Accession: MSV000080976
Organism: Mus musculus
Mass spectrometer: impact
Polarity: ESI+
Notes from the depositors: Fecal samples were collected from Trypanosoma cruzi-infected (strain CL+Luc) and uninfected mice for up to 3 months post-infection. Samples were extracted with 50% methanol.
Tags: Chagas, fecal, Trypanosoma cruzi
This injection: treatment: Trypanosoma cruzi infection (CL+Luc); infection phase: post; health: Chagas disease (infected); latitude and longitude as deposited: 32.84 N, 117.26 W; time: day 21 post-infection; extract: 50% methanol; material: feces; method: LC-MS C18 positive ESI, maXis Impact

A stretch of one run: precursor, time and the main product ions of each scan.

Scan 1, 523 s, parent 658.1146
picco 115.0792: 578
picco 117.0958: 1000
picco 133.0898: 660
picco 175.1368: 667
picco 233.1781: 577
picco 389.2498: 562
picco 447.2897: 717
picco 654.7555: 547
picco 655.0949: 980
picco 655.4318: 720

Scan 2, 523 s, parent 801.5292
picco 117.0954: 70
picco 157.1084: 39
picco 175.1366: 51
picco 186.1273: 37
picco 233.1795: 34
picco 389.2549: 37
picco 447.2948: 47
picco 477.2682: 32
picco 505.3365: 46
picco 801.5285: 1000

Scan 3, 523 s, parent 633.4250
picco 117.0952: 925
picco 175.1355: 516
picco 233.1760: 419
picco 389.2534: 462
picco 447.2930: 740
picco 505.3369: 410
picco 630.0797: 751
picco 630.4109: 1000
picco 630.7512: 714
picco 631.0795: 658

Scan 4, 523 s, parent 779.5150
picco 115.0787: 34
picco 117.0954: 86
picco 157.1250: 37
picco 175.1370: 60
picco 233.1787: 41
picco 389.2537: 53
picco 447.2928: 53
picco 505.3345: 42
picco 723.4510: 35
picco 779.5159: 1000

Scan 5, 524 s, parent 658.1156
picco 99.0849: 739
picco 115.0785: 663
picco 117.0955: 1000
picco 133.0915: 800
picco 175.1361: 849
picco 177.1135: 643
picco 389.2532: 672
picco 505.3387: 677
picco 655.0856: 611
picco 655.4258: 810

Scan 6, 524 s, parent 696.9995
picco 117.0948: 1000
picco 133.0912: 446
picco 157.1252: 375
picco 175.1366: 683
picco 233.1778: 553
picco 331.2141: 344
picco 389.2531: 553
picco 447.2927: 723
picco 505.3350: 570
picco 563.3799: 445

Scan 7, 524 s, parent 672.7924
picco 117.0971: 92
picco 133.0894: 68
picco 175.1375: 84
picco 389.2525: 66
picco 447.2951: 64
picco 505.3383: 50
picco 669.4495: 180
picco 669.9526: 178
picco 670.4568: 1000
picco 670.9572: 787

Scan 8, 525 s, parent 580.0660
picco 115.0800: 565
picco 117.0957: 1000
picco 233.1781: 530
picco 299.1412: 914
picco 313.2000: 546
picco 331.2076: 584
picco 389.2508: 677
picco 447.2930: 888
picco 505.3335: 952
picco 577.0457: 543

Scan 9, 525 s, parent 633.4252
picco 117.0947: 298
picco 133.0895: 140
picco 175.1353: 141
picco 389.2541: 153
picco 447.2902: 204
picco 505.3368: 161
picco 630.0820: 840
picco 630.4171: 1000
picco 630.7479: 645
picco 631.0811: 436

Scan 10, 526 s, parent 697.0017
picco 117.0942: 1000
picco 157.1262: 328
picco 175.1372: 652
picco 233.1767: 395
picco 389.2539: 566
picco 447.2949: 676
picco 505.3354: 673
picco 563.3789: 494
picco 621.4187: 389
picco 679.4579: 402

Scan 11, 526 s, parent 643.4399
picco 117.0956: 1000
picco 133.0893: 571
picco 175.1371: 988
picco 177.1145: 365
picco 233.1780: 526
picco 389.2515: 708
picco 447.2918: 673
picco 505.3353: 519
picco 640.0718: 452
picco 640.4180: 771

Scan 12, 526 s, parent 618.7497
picco 117.0947: 453
picco 175.1360: 266
picco 233.1774: 231
picco 363.1684: 206
picco 389.2521: 337
picco 505.3351: 229
picco 615.4027: 730
picco 615.7394: 1000
picco 616.0750: 507
picco 616.3950: 274
